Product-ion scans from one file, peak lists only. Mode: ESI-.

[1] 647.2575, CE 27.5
      m/z intensity
===================
  514.165         5
  513.162        44
  365.146        26
  222.085         6
  221.082       100
  177.092         8
  134.037         7
  121.029        18
  113.024         5
  101.024         5
   71.049        31
   71.013        11
   69.033        16
   59.013        11

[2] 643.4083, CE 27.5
      m/z intensity
===================
  482.358        17
  481.355       100
  306.077         9
  165.092        40
  164.084         4
  150.068         5
  149.060         5
  143.046         3
  136.052        45
   80.964         5
   61.987         3

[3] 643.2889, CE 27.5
      m/z intensity
===================
  617.281        16
  616.277       100
  427.213         9
  315.195        16
  309.209         4
  293.212         4
  211.134         4
  161.011        42
  146.024         7
  137.024        23
  136.016        32
  101.024         4
   71.013        11
   59.013         6

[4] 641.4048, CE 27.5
      m/z intensity
===================
  332.193         9
  331.190       100
  309.208        12
  294.110         8
  291.197         4
  263.122         5
  262.119        76
  261.111        34
  219.064         4
  210.014         4
  191.032         4
  178.024         4
   97.029        26
   69.033         4

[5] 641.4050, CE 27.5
      m/z intensity
===================
  641.402        17
  375.181         5
  331.190        26
  310.211        11
  309.208       100
  291.197        12
  263.202         4
  233.116        20
  219.100        42
  211.134        17
  198.122         4
  197.118        63
  169.123         6
  111.081        21

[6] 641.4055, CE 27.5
      m/z intensity
===================
  363.169         3
  332.193         9
  331.190       100
  310.211         3
  309.208        32
  303.195         4
  291.197         9
  253.107         5
  219.100         5
  211.134         5
  209.116         4

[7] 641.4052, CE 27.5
      m/z intensity
===================
  641.406        18
  331.190        17
  310.211        11
  309.208       100
  291.197        13
  234.120         5
  233.116        81
  219.101         5
  215.105         8
  211.134        18
  197.118        80
  169.123         8
  165.128         6
  111.081        17

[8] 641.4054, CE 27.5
      m/z intensity
===================
  641.404         7
  332.194         9
  331.190       100
  313.179        21
  310.211         5
  309.208        48
  292.201         3
  291.197        33
  248.103         5
  247.207         4
  211.134         6
  165.128         5

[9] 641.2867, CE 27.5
      m/z intensity
===================
  641.286       100
  479.340        11
  225.008        22
  164.986        11
  152.986         7
  148.991         5
  136.052         5
  122.975         5
   94.980        13
   80.964        58
   79.956        10
   78.985         5
   71.013        10
   61.987         9

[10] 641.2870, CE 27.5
      m/z intensity
===================
  641.286       100
  225.008        19
  164.986        10
  152.986         6
  148.991         5
  134.975         4
  125.024         4
  122.975         6
   94.980        15
   80.964        60
   79.956        13
   78.985         6
   71.013         8
   61.987         4

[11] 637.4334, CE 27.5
      m/z intensity
===================
  312.228         9
  311.224       100
  294.217         6
  293.213        52
  249.223         4
  209.118         5
  163.112         4
  125.097         4

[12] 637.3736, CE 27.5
      m/z intensity
===================
  637.375        30
  329.174        36
  317.174        15
  307.192        89
  289.182       100
  245.191        34
  231.101        94
  209.118        91
  207.102        16
  191.144        18
  185.118        15
  163.112        23
  125.096        22
  121.029        12

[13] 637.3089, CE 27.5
      m/z intensity
===================
  461.204        22
  253.093        28
  225.113        59
  207.103       100
  201.113         8
  171.102        11
  163.113        20
  146.024         8
  109.065        35
  101.023        12
   97.029         7
   89.023         9
   71.013        71
   59.013        31

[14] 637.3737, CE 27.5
      m/z intensity
===================
  637.378        21
  330.178         9
  329.174        88
  308.196        11
  307.192       100
  289.182        78
  247.096         8
  245.192        17
  225.113         7
  209.046        77
  207.101        29
  191.144         9
  185.118         9
  121.029        79

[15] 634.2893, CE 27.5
      m/z intensity
===================
  455.227        16
  454.224       100
  427.213        18
  313.132        18
  312.126        14
  184.040        33
  171.102        12
  171.032         9
  162.019        11
  160.052        10
  146.037        12
   96.959        13
   61.987        21
   59.013         8

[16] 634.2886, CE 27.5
      m/z intensity
===================
  634.289        28
  454.225         9
  436.214        37
  356.151         8
  297.062         5
  162.019       100
  161.011         6
  147.032        40
  146.024        72
  135.008        12
  118.029        18
   89.023         5
   71.013         7
   59.013         9

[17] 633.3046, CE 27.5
      m/z intensity
===================
   61.987       100

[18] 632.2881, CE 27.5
      m/z intensity
===================
  307.080         7
  306.077       100
  288.067         6
  272.090        13
  254.079         7
  210.089         8
  179.046         8
  160.007        10
  143.046        37
  128.035        26
   99.056        10
   96.959         8
   74.024        11
   58.029         5

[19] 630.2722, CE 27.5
      m/z intensity
===================
  307.080         7
  306.077       100
  288.067         6
  272.090        14
  254.079         8
  210.088         7
  179.046         8
  160.007        11
  143.046        38
  128.035        27
   99.055        10
   86.024         4
   74.024        12
   58.029         5

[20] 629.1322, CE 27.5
      m/z intensity
===================
  629.132        94
  520.098        15
  519.095       100
  409.058        26
  379.047        26
  357.062        28
  269.010        14
  243.030        20
  217.014        38
  215.035        25
  189.019        20
  167.035        19
  139.039        27
  109.029        55

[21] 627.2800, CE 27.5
      m/z intensity
===================
  627.280       100
  315.050         2
  312.227         6
  311.224        64
  293.213        12
  241.012        19
  223.002         4
  195.139        14
  183.139         3
  167.144         4
  152.995        33
   96.969         8
   79.956         4
   78.958        43

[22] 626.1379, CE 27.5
      m/z intensity
===================
  564.145        10
  563.142        69
  285.040        10
  284.033        49
  256.035         3
  255.030        29
  227.035        16
   61.987       100

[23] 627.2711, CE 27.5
      m/z intensity
===================
  627.271       100
  373.260         7
  225.008        23
  164.986        12
  152.986         7
  148.991         5
  134.975         4
  122.975         5
   94.980        12
   80.964        55
   79.956        10
   78.985         5
   71.013         7
   61.987         7

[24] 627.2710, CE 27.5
      m/z intensity
===================
  627.271       100
  447.146         5
  225.008        20
  164.986        10
  152.986         6
  148.991         5
  134.975         4
  125.024         4
  122.975         4
   94.980        12
   80.964        50
   79.956        13
   78.985         4
   71.013         6

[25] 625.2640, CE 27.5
      m/z intensity
===================
  625.262        53
  463.173        10
  301.120         5
  187.087         6
   96.969        65
   80.964         8
   78.958       100
   61.987         7

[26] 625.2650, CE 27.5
      m/z intensity
===================
  625.261       100
  309.208        26
  291.198        17
  241.012        14
  225.008         8
  209.119         5
  164.986         5
  152.996        22
   96.969         5
   94.980         5
   80.964        20
   79.956         6
   78.958        29
   61.987         5

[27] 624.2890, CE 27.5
      m/z intensity
===================
   61.987       100

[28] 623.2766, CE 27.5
      m/z intensity
===================
  623.275       100
  539.182         4
  225.008        19
  207.103         4
  164.986        10
  152.986         6
  148.991         6
  134.975         5
  122.975         5
   94.980        14
   80.964        60
   79.956         9
   78.985         5
   71.013         7

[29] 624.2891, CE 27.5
      m/z intensity
===================
   61.987       100

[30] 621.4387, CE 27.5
      m/z intensity
===================
  311.224        11
  310.212        12
  309.208       100
  293.213         6
  291.198        25
  281.213         4
  247.207         4
  193.124         3

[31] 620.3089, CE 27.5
      m/z intensity
===================
  620.309        45
  309.208        53
  291.197        21
  179.056        30
  161.046         8
  146.024       100
  143.035         5
  121.029        28
  119.034        19
  113.024        11
  101.023        16
   89.023        41
   71.013        26
   59.013        31

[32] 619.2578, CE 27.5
      m/z intensity
===================
  619.258       100
  587.232         6
  534.223        16
  533.221        95
  532.211         7
  519.200         8
  518.197        48
  474.208         6
  473.199        14
  460.187        16
  459.184        95
  416.166        12
  152.995         5
   78.958         6

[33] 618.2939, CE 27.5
      m/z intensity
===================
  618.293       100
  438.230        21
  420.219        14
  162.019        38
  148.040         7
  147.032        36
  146.024        92
  137.024        11
  136.016         8
  118.029        17
  101.023         8
   89.023        17
   71.013        18
   59.013        29

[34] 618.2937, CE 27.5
      m/z intensity
===================
  618.293        40
  308.195         5
  307.192        55
  289.182        27
  179.056        37
  161.045         7
  146.024       100
  121.029        28
  119.034        22
  113.024        13
  101.023        18
   89.023        46
   71.013        31
   59.013        37

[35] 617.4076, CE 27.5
      m/z intensity
===================
  617.408        12
  599.396         9
  581.385        10
  326.207         9
  325.203        90
  309.208        75
  308.195         9
  307.192       100
  291.197        32
  289.182         9
  209.118        84
  197.118        17
  185.118        14
  127.076        12

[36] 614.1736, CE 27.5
      m/z intensity
===================
   61.987       100

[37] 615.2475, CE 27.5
      m/z intensity
===================
  572.261        16
  571.257        66
  553.248        12
  527.266         3
  286.128         9
  285.125       100
  267.150         7
  241.135        21
  239.119         6
  213.103        35
  160.064         7
  122.060        16
   96.959         6
   59.013        11

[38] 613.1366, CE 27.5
      m/z intensity
===================
  613.138        79
  519.096        16
  504.102        14
  503.100       100
  409.058        19
  363.052        28
  217.014        20
  167.035        18
  139.040        30
  125.024        18
  109.029        58
   96.959        16
   88.987        70
   61.987        12

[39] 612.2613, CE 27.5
      m/z intensity
===================
  307.080         5
  306.077       100
  288.066         7
  272.090        18
  254.079         9
  210.088         7
  179.046         8
  160.007        11
  143.046        37
  128.035        27
   99.055         9
   74.024        10
   61.987         4
   58.029         5

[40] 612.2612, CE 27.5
      m/z intensity
===================
  307.081         6
  306.077       100
  288.067         7
  272.090        17
  254.079         9
  210.088         8
  179.046         9
  160.007        11
  143.046        38
  128.035        31
   99.055        11
   74.024        12
   61.987         5
   58.029         5

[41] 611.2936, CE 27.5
      m/z intensity
===================
  552.276        15
  551.272       100
  435.094        19
  389.219        11
  257.010        13
  161.045        16
  113.024        16
  101.024        32
   89.023        17
   88.987        50
   85.028        18
   73.028        12
   71.013        44
   59.013        27

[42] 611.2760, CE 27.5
      m/z intensity
===================
  611.276       100
  225.007        19
  206.997         3
  164.986        10
  152.986         6
  148.991         6
  134.975         4
  125.024         3
  122.975         5
   94.980        13
   80.964        54
   79.956        10
   78.985         5
   71.013         6

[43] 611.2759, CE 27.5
      m/z intensity
===================
  611.276       100
  225.008        19
  164.986         9
  152.986         6
  148.991         5
  134.975         4
  125.024         3
  122.975         5
  106.980         3
   94.980        14
   80.964        54
   79.956         9
   78.985         5
   71.013         5

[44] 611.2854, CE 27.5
      m/z intensity
===================
  611.285       100
  315.050         6
  296.233         4
  295.229        45
  277.218        11
  241.012        20
  223.001         5
  195.139        15
  152.995        44
   96.969         8
   96.959         9
   80.964         5
   78.958        39
   61.987         4

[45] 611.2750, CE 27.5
      m/z intensity
===================
  611.276       100
  299.044         3
  225.008        17
  164.986         9
  152.997         3
  152.985         4
  148.991         4
  134.975         3
  122.975         4
   94.980        12
   80.964        48
   79.956        10
   78.985         4
   71.013         7

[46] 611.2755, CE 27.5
      m/z intensity
===================
   96.968        19
   96.959       100
   79.956         4
   78.958        14

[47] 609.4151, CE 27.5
      m/z intensity
===================
  609.416        18
  315.195        31
  294.216         9
  293.213       100
  279.117         4
  278.114        65
  275.202         4
  246.124        13
  223.134         8
  195.139        10
   95.049        32

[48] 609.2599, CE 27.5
      m/z intensity
===================
  609.259       100
  225.008        18
  211.134         5
  164.986        10
  152.986         6
  125.024         5
  122.975         5
  101.023         4
   94.980        12
   80.964        52
   79.956        20
   78.985         5
   71.013         9
   61.987         9

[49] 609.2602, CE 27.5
      m/z intensity
===================
  609.260       100
  225.008        19
  164.986        10
  152.986         6
  148.991         5
  134.975         4
  125.024         4
  122.975         5
   94.980        14
   80.964        55
   79.956        11
   78.985         5
   71.013         6
   61.987         8

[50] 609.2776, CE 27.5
      m/z intensity
===================
  549.256        36
  221.067        26
  179.056       100
  161.045        22
  143.034         9
  131.034         8
  119.034        29
  113.024        28
  101.023        60
   89.023        72
   85.029        13
   73.028        11
   71.013        63
   59.013        62

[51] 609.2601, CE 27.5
      m/z intensity
===================
  609.260       100
  299.045         3
  225.007        18
  164.986        10
  152.986         6
  148.991         5
  134.975         4
  122.975         4
   94.980        12
   80.964        55
   79.956        16
   78.985         5
   71.013         5
   61.987         4

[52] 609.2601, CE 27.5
      m/z intensity
===================
  609.260       100
  225.008        23
  206.997         3
  164.986        12
  152.986         8
  148.991         6
  134.975         5
  125.024         3
  122.975         6
   94.980        15
   80.964        61
   79.956        10
   78.985         5
   71.013         7

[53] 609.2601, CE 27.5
      m/z intensity
===================
  609.260       100
  225.008        17
  206.996         3
  164.986         9
  152.986         6
  148.991         5
  134.975         3
  125.024         3
  122.975         5
   94.980        12
   80.964        57
   79.956        11
   78.985         5
   71.013         5

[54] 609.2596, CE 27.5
      m/z intensity
===================
  609.261       100
  523.187        14
  225.008        21
  164.986        13
  152.996         5
  152.986         7
  148.991         5
  122.975         6
   94.980        16
   80.964        66
   79.956        12
   78.985         6
   78.958         6
   71.013         8

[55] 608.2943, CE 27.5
      m/z intensity
===================
   61.987       100

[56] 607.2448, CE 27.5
      m/z intensity
===================
  607.244       100
  509.171        10
  225.008        20
  164.986        12
  152.986         8
  148.991         7
  134.975         5
  122.975         7
   94.980        16
   80.964        71
   79.956        25
   78.985         6
   71.013         9
   61.987        11

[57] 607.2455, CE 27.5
      m/z intensity
===================
  607.244       100
  225.008        19
  164.986        11
  152.986         7
  148.991         6
  134.975         5
  122.975         6
  101.023         4
   96.959         5
   94.980        16
   80.964        66
   79.956        12
   78.985         5
   71.013         9

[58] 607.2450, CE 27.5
      m/z intensity
===================
  607.245       100
  311.224         5
  225.008        18
  164.986        11
  152.986         7
  148.991         5
  134.975         5
  122.975         6
   94.980        14
   80.964        64
   79.956        13
   78.985         6
   71.013         7
   61.987         4

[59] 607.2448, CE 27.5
      m/z intensity
===================
  607.245       100
  225.008        17
  182.997         3
  164.986        11
  152.986         6
  148.991         6
  134.975         4
  122.975         5
   94.980        15
   80.964        64
   79.956        14
   78.985         5
   71.013         7
   61.987         6

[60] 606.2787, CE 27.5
      m/z intensity
===================
   61.987       100

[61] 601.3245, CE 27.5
      m/z intensity
===================
  341.110        48
  323.099        17
  278.221        10
  277.218       100
  179.056        22
  161.045         9
  119.034        23
  113.024        29
  101.024        30
   89.023        59
   87.008        17
   85.029         9
   71.013        57
   59.013        58

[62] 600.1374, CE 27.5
      m/z intensity
===================
  421.077        13
  420.074       100
  293.083         4
  282.042        10
  254.046        13
  238.051         5
  227.035         6
  226.051        29
  198.056        13
  197.048         5
  184.040         5
  137.024         5
  125.024         8
   61.987         6

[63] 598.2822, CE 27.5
      m/z intensity
===================
  598.282        46
  273.093         5
  272.090       100
  254.079        46
  210.088        16
  179.046        21
  146.045        10
  143.046        81
  135.056         7
  128.035        61
   99.055        22
   86.024        10
   74.024        25
   58.029        12

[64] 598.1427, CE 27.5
      m/z intensity
===================
   61.987       100

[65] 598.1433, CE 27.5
      m/z intensity
===================
   61.987       100

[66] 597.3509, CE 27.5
      m/z intensity
===================
  538.332        19
  537.330       100
  509.114        10
  469.340         9
  375.276        13
  243.172        12
  155.988        14
  101.024        14
   89.023        12
   83.049        29
   81.033         9
   71.013        23
   61.987        49
   59.013        25

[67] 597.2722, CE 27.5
      m/z intensity
===================
  597.272       100
  389.161        15
  221.045        10
  177.019        11
  170.022         7
  165.019         5
  163.003        12
  151.040         7
  149.024         6
  139.040         7
  138.032        20
  137.024        21
  125.024        13
  109.029         9

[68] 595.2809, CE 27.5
      m/z intensity
===================
  595.281       100
  299.045         3
  225.007        20
  164.986        11
  152.986         7
  148.991         6
  134.975         4
  125.024         4
  122.975         5
   94.980        14
   80.964        59
   79.956         9
   78.985         4
   71.013         7

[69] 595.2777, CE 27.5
      m/z intensity
===================
  595.276       100
  429.141        11
  223.061         9
  205.051        73
  190.027        71
  175.003        28
  164.047         9
  151.003         9
  149.024        11
  135.045         7
  121.029        82
  101.023         7
   71.013         8
   59.013        10

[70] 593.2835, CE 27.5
      m/z intensity
===================
  534.264        12
  533.261       100
  179.056        34
  161.045        21
  125.024        12
  119.034        16
  113.024        23
  101.023        60
   89.023        41
   85.028        24
   73.028        15
   71.013        67
   61.987        37
   59.013        59

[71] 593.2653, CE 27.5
      m/z intensity
===================
  593.265       100
  299.045         5
  225.008        19
  206.997         4
  164.986        10
  152.986         6
  148.991         5
  134.975         5
  122.975         5
   94.980        13
   80.964        53
   79.956        34
   78.985         5
   71.013         6

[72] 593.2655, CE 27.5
      m/z intensity
===================
  593.265       100
  299.045         4
  225.008        16
  206.997         3
  164.986        10
  152.986         6
  148.991         5
  134.975         5
  122.975         5
   94.980        11
   80.964        49
   79.956        32
   78.985         4
   71.013         7

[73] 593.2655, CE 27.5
      m/z intensity
===================
  593.265       100
  549.106         4
  225.008        19
  209.046        39
  164.986        12
  152.986         7
  148.991         5
  122.975         6
  121.029        69
   94.980        15
   80.964        58
   79.956         9
   78.985         6
   71.013         7

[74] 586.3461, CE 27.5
      m/z intensity
===================
   61.987       100

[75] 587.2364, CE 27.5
      m/z intensity
===================
  513.163        19
  365.146        63
  221.082       100
  134.037        26
  121.029        20
  113.024        11
  101.024        12
   89.023        15
   87.008        13
   85.029        11
   73.028        10
   71.049        20
   71.013        53
   59.013        19

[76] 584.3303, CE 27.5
      m/z intensity
===================
   96.959         5
   61.987       100

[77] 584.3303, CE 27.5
      m/z intensity
===================
  537.214         5
  195.066         5
  165.055         8
  150.032         7
  149.024         3
   61.987       100

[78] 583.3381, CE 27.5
      m/z intensity
===================
  509.334         5
  284.258         3
  283.256         5
  282.253         8
  281.249         6
   61.987       100

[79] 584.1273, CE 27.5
      m/z intensity
===================
   61.987       100

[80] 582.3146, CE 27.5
      m/z intensity
===================
   61.987       100

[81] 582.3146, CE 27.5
      m/z intensity
===================
   61.987       100

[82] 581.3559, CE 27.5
      m/z intensity
===================
  522.337        14
  521.334        80
  359.280         9
  167.035         9
  119.034         6
  113.023        10
  101.024        18
   89.023        18
   88.987        11
   85.029        10
   73.028         6
   71.013        27
   61.987       100
   59.013        40

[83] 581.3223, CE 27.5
      m/z intensity
===================
  280.237         3
  279.234         3
   61.987       100

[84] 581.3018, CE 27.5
      m/z intensity
===================
  581.302       100
  299.045         3
  225.008        17
  164.986        12
  152.986         6
  148.991         6
  134.975         5
  122.975         4
   94.980        16
   85.029         3
   80.964        67
   79.956        10
   78.985         5
   71.013         8

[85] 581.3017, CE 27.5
      m/z intensity
===================
  581.302       100
  281.249         4
  225.008        21
  206.997         3
  164.986        11
  152.986         8
  148.991         6
  134.975         4
  122.975         5
   94.980        14
   80.964        58
   79.956         9
   78.985         6
   71.013         6

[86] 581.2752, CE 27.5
      m/z intensity
===================
  581.276        80
  363.218         7
  309.208       100
  292.199         5
  291.197        60
  257.212        22
  253.094        27
  125.024         7
  101.024        10
   89.024        13
   85.029         5
   71.013        15
   61.987        46
   59.013        22

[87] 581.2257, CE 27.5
      m/z intensity
===================
  522.264        10
  521.262        86
  389.163        31
  341.140        22
  329.140        41
  314.117        10
  161.045         7
  113.024        10
  101.023        15
   89.023        10
   85.029        11
   73.028         9
   71.013        24
   59.013       100

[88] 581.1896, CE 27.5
      m/z intensity
===================
  413.110        59
  293.089        98
  233.067        42
  227.072        49
  137.024        80
  125.024        49
  121.029        41
  101.023        21
   99.008        19
   93.034        72
   89.023       100
   71.013        77
   61.987        23
   59.013        72

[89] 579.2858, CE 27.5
      m/z intensity
===================
  579.286       100
  225.008        17
  206.997         3
  164.986        10
  152.986         7
  148.991         6
  134.975         4
  122.975         5
   96.959         4
   94.980        16
   80.964        64
   79.956         9
   78.985         5
   71.013         6

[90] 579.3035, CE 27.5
      m/z intensity
===================
  520.281        16
  519.278       100
  373.224        34
  227.071        10
  161.045        22
  113.024        27
  101.023        60
   99.008        10
   89.023        19
   85.028        33
   83.013        15
   73.028        26
   71.013        66
   59.013        65

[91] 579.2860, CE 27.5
      m/z intensity
===================
  579.286       100
  225.008        19
  164.986        12
  152.986         8
  148.991         6
  134.975         5
  125.024         4
  122.975         5
   96.959        13
   94.980        17
   80.964        69
   79.956        11
   78.985         6
   71.013         8

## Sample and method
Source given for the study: Macadamia ternifolia
Acquired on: Q Exactive
Study: Reference metabolome of Macadamia ternifolia, several tissues, redundant spectra removed
